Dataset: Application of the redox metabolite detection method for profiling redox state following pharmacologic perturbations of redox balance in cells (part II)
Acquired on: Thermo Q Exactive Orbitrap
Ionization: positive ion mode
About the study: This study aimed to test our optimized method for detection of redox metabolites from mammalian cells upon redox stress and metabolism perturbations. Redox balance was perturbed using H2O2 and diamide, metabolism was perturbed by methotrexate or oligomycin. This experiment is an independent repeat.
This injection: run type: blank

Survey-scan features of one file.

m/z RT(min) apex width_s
332.185 5.74 4.8e4 9
446.348 5.74 4.7e4 22
156.102 5.74 4.7e4 20
275.258 5.74 4.7e4 24
416.373 5.74 4.6e4 15
224.164 5.74 4.5e4 20
225.148 5.74 4.4e4 13
515.413 5.74 4.2e4 13
126.091 5.74 4.1e4 11
145.986 5.74 4.0e4 11
111.092 5.74 3.8e4 17
175.112 5.74 3.7e4 11
170.154 5.74 3.3e4 9
405.300 5.78 5.4e4 20
127.075 5.78 5.4e4 46
155.070 5.78 4.9e4 28
198.185 5.78 4.9e4 28
244.118 5.78 4.6e4 20
170.129 5.78 4.4e4 20
338.944 5.78 4.4e4 28
227.183 5.78 4.4e4 17
242.284 5.78 4.3e4 28
184.920 5.78 4.0e4 9
269.247 5.78 3.9e4 11
138.055 5.78 3.8e4 9
356.856 5.78 3.5e4 9
410.185 5.78 3.0e4 9
140.118 5.81 4.9e4 15
202.144 5.81 4.8e4 26
135.081 5.81 4.3e4 13
680.479 5.81 3.4e4 9
192.168 5.85 5.3e4 35
165.091 5.85 5.1e4 55
162.929 5.85 5.0e4 15
121.101 5.85 4.3e4 13
216.123 5.89 4.8e4 9
178.036 5.89 4.3e4 20
215.164 5.89 4.0e4 26
187.133 5.89 3.8e4 11
163.112 5.89 3.6e4 22
319.895 5.92 5.0e4 13
236.149 5.92 3.7e4 11
131.086 5.96 5.0e4 83
164.136 5.96 3.8e4 9
322.295 6.00 5.4e4 46
168.978 6.00 5.3e4 35
327.078 6.00 5.0e4 50
255.232 6.00 5.0e4 74
446.348 6.00 4.8e4 13
117.102 6.00 4.7e4 11
187.097 6.00 4.5e4 26
371.315 6.00 4.4e4 13
242.284 6.00 4.4e4 11
209.102 6.00 4.4e4 15
663.453 6.03 5.4e4 48
174.113 6.03 5.2e4 20
416.373 6.03 5.2e4 11
137.096 6.03 5.0e4 13
173.117 6.03 4.9e4 26
116.071 6.03 4.9e4 11
179.092 6.03 4.8e4 15
215.077 6.03 4.8e4 37
196.126 6.03 4.7e4 15
211.133 6.03 4.7e4 11
408.309 6.03 4.7e4 9
198.149 6.03 4.5e4 33
100.039 6.03 4.5e4 9
214.253 6.03 4.4e4 35
248.113 6.03 4.3e4 13
251.128 6.03 4.3e4 11
524.265 6.03 4.2e4 13
533.443 6.03 3.9e4 9
227.139 6.03 3.7e4 11
429.321 6.03 3.7e4 11
176.989 6.03 3.6e4 11
213.123 6.07 5.3e4 28
392.287 6.07 5.2e4 24
570.457 6.07 5.2e4 72
181.159 6.07 5.0e4 13
400.306 6.07 4.7e4 35
463.147 6.07 4.6e4 33
178.131 6.10 5.4e4 33
256.263 6.10 5.2e4 20
332.185 6.10 4.6e4 22
256.165 6.10 4.4e4 13
340.348 6.10 3.9e4 9
613.182 6.10 3.6e4 9
198.113 6.14 5.0e4 46
159.157 6.14 4.5e4 24
179.128 6.14 3.9e4 15
441.297 6.14 3.5e4 9
308.279 6.14 3.4e4 9
145.986 6.18 3.7e4 11
87.044 6.21 5.4e4 55
237.185 6.21 5.2e4 39
202.144 6.21 4.8e4 20
306.300 6.21 4.7e4 20
344.035 6.21 4.7e4 9
213.148 6.21 4.5e4 22
135.080 6.21 4.5e4 11
165.091 6.21 4.4e4 15
357.989 6.21 4.3e4 17
186.149 6.25 4.7e4 24
254.994 6.25 4.6e4 15
262.144 6.25 4.5e4 15
176.989 6.25 4.3e4 11
216.160 6.25 3.8e4 31
127.112 6.25 3.5e4 13
229.235 6.29 5.5e4 11
301.140 6.29 5.1e4 22
156.102 6.29 4.8e4 15
198.185 6.29 4.7e4 9
204.088 6.29 4.2e4 52
202.069 6.29 3.9e4 13
219.047 6.29 3.4e4 11
100.039 6.36 4.4e4 11
224.164 6.40 5.5e4 44
259.190 6.40 5.4e4 37
116.071 6.40 5.3e4 31
225.148 6.40 4.7e4 22
173.117 6.40 4.6e4 9
400.097 6.40 4.4e4 9
279.231 6.40 4.4e4 13
126.091 6.40 4.4e4 39
251.128 6.40 4.3e4 17
196.126 6.40 4.1e4 20
178.036 6.40 3.6e4 9
109.101 6.43 5.4e4 15
371.315 6.43 5.4e4 11
663.453 6.43 5.1e4 48
539.164 6.43 4.8e4 31
416.373 6.43 4.8e4 31
229.143 6.43 4.7e4 17
174.113 6.43 4.4e4 11
150.128 6.43 4.1e4 20
238.165 6.43 4.1e4 33
282.279 6.43 4.1e4 9
246.170 6.43 3.9e4 22
308.279 6.43 3.1e4 7
402.357 6.47 5.3e4 15
228.123 6.47 5.2e4 52
415.042 6.47 5.2e4 9
338.944 6.47 5.1e4 13
101.107 6.47 4.7e4 11
125.060 6.47 4.5e4 9
308.885 6.47 3.8e4 13
206.067 6.47 3.7e4 11
102.128 6.47 3.5e4 13
249.206 6.51 5.1e4 66
173.081 6.51 3.9e4 15
129.066 6.54 5.1e4 17
117.102 6.54 4.6e4 26
168.978 6.54 4.5e4 24
202.144 6.54 3.7e4 9
137.096 6.54 3.7e4 11
127.075 6.58 5.3e4 44
184.920 6.58 4.1e4 11
162.100 6.58 3.7e4 9
178.131 6.61 4.7e4 31
288.225 6.61 4.4e4 20
192.168 6.61 4.2e4 13
248.113 6.61 4.2e4 15
179.128 6.61 4.1e4 11
175.112 6.61 3.5e4 13
213.123 6.65 5.4e4 22
173.117 6.65 5.3e4 15
338.944 6.65 5.1e4 9
128.071 6.65 5.0e4 17
165.091 6.65 4.9e4 42
327.078 6.65 4.8e4 15
105.074 6.65 4.6e4 9
400.305 6.65 4.5e4 13
352.321 6.65 4.1e4 9
155.070 6.65 4.1e4 9
346.031 6.65 3.7e4 9
115.075 6.69 5.1e4 90
174.113 6.69 4.5e4 11
371.315 6.69 4.4e4 11
247.165 6.72 4.7e4 9
156.102 6.72 4.4e4 9
127.112 6.72 3.7e4 11
410.185 6.72 3.3e4 9
282.279 6.76 4.9e4 13
254.994 6.76 4.8e4 131
209.102 6.76 4.6e4 13
200.165 6.76 4.6e4 17
402.358 6.76 4.2e4 11
279.180 6.76 3.9e4 9
322.295 6.76 3.7e4 11
211.097 6.80 5.4e4 42
226.097 6.80 4.6e4 28
202.144 6.80 3.8e4 11
163.112 6.80 3.6e4 20
251.070 6.80 3.5e4 13
365.105 6.83 5.3e4 44
157.122 6.83 5.2e4 22
624.235 6.83 4.8e4 22
155.047 6.83 4.6e4 22
213.148 6.83 4.3e4 42
211.133 6.83 4.2e4 9
245.149 6.83 3.9e4 9
184.920 6.83 3.9e4 11
392.288 6.83 3.1e4 9
308.278 6.85 1.6e4 13
186.113 6.87 5.0e4 42
225.185 6.87 4.3e4 15
262.165 6.87 3.7e4 13
304.175 6.91 5.0e4 55
332.185 6.91 4.8e4 9
403.305 6.91 4.2e4 13
229.199 6.91 3.6e4 13
223.064 6.94 5.4e4 17
157.097 6.94 5.4e4 57
159.100 6.94 5.1e4 37
209.069 6.94 4.6e4 9
262.144 6.94 4.2e4 17
137.096 6.94 4.1e4 11
306.300 6.94 4.0e4 9
135.081 6.98 5.2e4 31
248.113 6.98 5.1e4 11
405.300 6.98 5.1e4 13
327.078 6.98 5.0e4 13
324.217 6.98 4.8e4 9
226.107 6.98 4.0e4 15
189.123 6.98 3.7e4 13
173.081 6.98 3.3e4 13
356.856 7.01 4.1e4 22
214.253 7.01 3.9e4 9
400.305 7.01 3.8e4 13
156.077 7.01 3.7e4 13
524.265 7.05 4.6e4 11
342.170 7.05 3.8e4 11
317.997 7.05 3.2e4 9
214.180 7.09 4.7e4 37
112.967 7.09 4.5e4 17
139.017 7.09 3.8e4 11
109.101 7.12 4.9e4 63
209.069 7.12 4.9e4 20
526.431 7.12 4.4e4 11
184.920 7.12 4.3e4 9
151.075 7.12 4.2e4 17
213.123 7.12 4.2e4 31
262.144 7.12 4.1e4 20
212.143 7.12 3.9e4 9
332.185 7.12 3.9e4 11
181.159 7.12 3.9e4 9
282.279 7.12 3.4e4 9
246.134 7.16 4.9e4 20
191.179 7.16 3.0e4 9
306.300 7.20 3.6e4 11
383.399 7.23 4.4e4 11
327.078 7.27 4.7e4 9
159.100 7.27 4.2e4 11
270.279 7.27 3.6e4 11
415.042 7.31 4.9e4 15
157.122 7.31 4.7e4 13
326.147 7.31 4.6e4 24
176.989 7.31 4.4e4 28
139.017 7.31 4.2e4 9
225.148 7.31 3.4e4 13
308.279 7.31 2.5e4 4
130.050 7.34 5.5e4 35
283.175 7.34 5.1e4 35
157.086 7.34 5.0e4 59
314.180 7.34 4.9e4 17
111.055 7.34 4.9e4 33
289.273 7.34 4.7e4 57
526.431 7.34 4.5e4 9
471.105 7.34 4.5e4 22
357.989 7.34 4.3e4 15
301.141 7.34 4.1e4 20
156.102 7.34 4.0e4 13
153.051 7.34 4.0e4 17
199.133 7.34 3.9e4 22
82.014 7.34 3.9e4 13
188.027 7.34 3.9e4 9
344.034 7.34 3.8e4 11
125.107 7.34 3.7e4 39
392.287 7.34 3.5e4 11
211.155 7.34 3.4e4 9
144.081 7.34 3.2e4 15
193.134 7.38 5.3e4 24
259.190 7.38 4.8e4 50
139.017 7.38 4.7e4 17
198.113 7.38 4.6e4 15
267.172 7.38 4.6e4 26
203.223 7.38 4.5e4 26
255.232 7.38 4.5e4 15
159.157 7.38 4.4e4 17
87.044 7.38 4.4e4 24
206.067 7.38 4.4e4 31
150.128 7.38 4.3e4 11
184.920 7.38 4.2e4 15
211.133 7.38 3.9e4 17
193.159 7.42 4.7e4 13
252.144 7.42 4.5e4 15
251.070 7.42 4.3e4 24
229.143 7.42 4.2e4 9
155.047 7.42 4.2e4 26
249.206 7.42 4.1e4 11
245.149 7.42 3.0e4 9
165.091 7.45 5.3e4 42
174.113 7.45 4.6e4 22
280.175 7.45 4.6e4 22
163.112 7.45 3.7e4 20
221.117 7.45 3.6e4 9
198.149 7.45 3.6e4 13
266.160 7.45 3.3e4 9
116.071 7.49 5.4e4 52
403.305 7.49 4.7e4 13
524.265 7.49 4.3e4 11
227.139 7.49 4.0e4 9
112.967 7.49 4.0e4 13
270.279 7.49 3.3e4 9
247.165 7.52 4.7e4 28
151.075 7.52 3.9e4 11
306.300 7.52 3.7e4 13
216.160 7.52 3.5e4 11
277.180 7.56 5.3e4 70
156.077 7.56 3.6e4 9
365.207 7.60 5.2e4 81
231.159 7.60 5.1e4 33
180.102 7.60 5.0e4 15
463.147 7.60 4.7e4 50
223.064 7.60 4.4e4 26
556.568 7.60 4.4e4 9
251.047 7.60 4.3e4 11
551.219 7.60 4.2e4 9
186.113 7.60 4.1e4 17
405.300 7.60 3.8e4 13
326.147 7.60 3.5e4 11
327.078 7.63 4.9e4 13
138.091 7.63 3.7e4 9
344.034 7.63 3.0e4 9
308.279 7.63 2.7e4 7
486.839 7.67 4.4e4 13
229.235 7.71 5.4e4 210
127.075 7.71 4.5e4 28
159.100 7.71 4.2e4 17
467.987 7.71 3.8e4 11
301.141 7.71 3.8e4 31
181.159 7.71 3.0e4 17
139.017 7.74 4.8e4 9
111.055 7.74 4.8e4 35
357.989 7.74 4.7e4 13
178.036 7.74 4.6e4 17
278.269 7.74 4.5e4 13
164.930 7.74 4.5e4 39
178.131 7.74 4.4e4 20
209.190 7.74 4.3e4 35
539.163 7.74 4.3e4 9
118.069 7.74 4.3e4 13
127.112 7.74 4.2e4 15
204.087 7.74 4.1e4 20
121.101 7.74 3.9e4 15
416.373 7.78 4.6e4 13
211.096 7.78 4.5e4 28
241.216 7.78 4.4e4 17
237.170 7.78 4.2e4 13
156.077 7.78 4.0e4 13
173.117 7.78 4.0e4 13
252.003 7.78 3.8e4 9
279.180 7.78 3.7e4 20
120.972 7.78 3.3e4 9
224.164 7.82 5.2e4 37
212.109 7.82 5.2e4 9
196.126 7.82 3.4e4 9
183.138 7.85 5.5e4 127
218.139 7.85 5.1e4 81
112.087 7.85 5.0e4 20
105.074 7.85 5.0e4 57
130.050 7.85 4.7e4 17
161.165 7.85 4.6e4 15
294.227 7.85 4.5e4 15
157.122 7.85 4.4e4 17
135.081 7.85 4.4e4 17
524.265 7.85 4.3e4 17
164.128 7.85 4.0e4 15
214.180 7.85 3.7e4 22
403.305 7.85 3.7e4 9
290.269 7.85 3.5e4 11
246.133 7.89 5.3e4 37
198.113 7.89 5.3e4 9
383.399 7.89 5.0e4 39
471.105 7.89 4.6e4 13
225.185 7.89 4.4e4 11
117.102 7.89 4.3e4 22
256.165 7.89 4.3e4 13
139.018 7.89 4.1e4 11
371.315 7.89 3.7e4 9
210.197 7.89 3.6e4 17
285.183 7.89 3.4e4 9
270.279 7.89 3.4e4 9
230.175 7.92 5.2e4 33
482.405 7.92 5.0e4 33
405.300 7.92 4.6e4 46
253.127 7.92 4.5e4 50
353.266 7.92 4.4e4 44
221.117 7.92 4.4e4 11
205.143 7.92 4.3e4 13
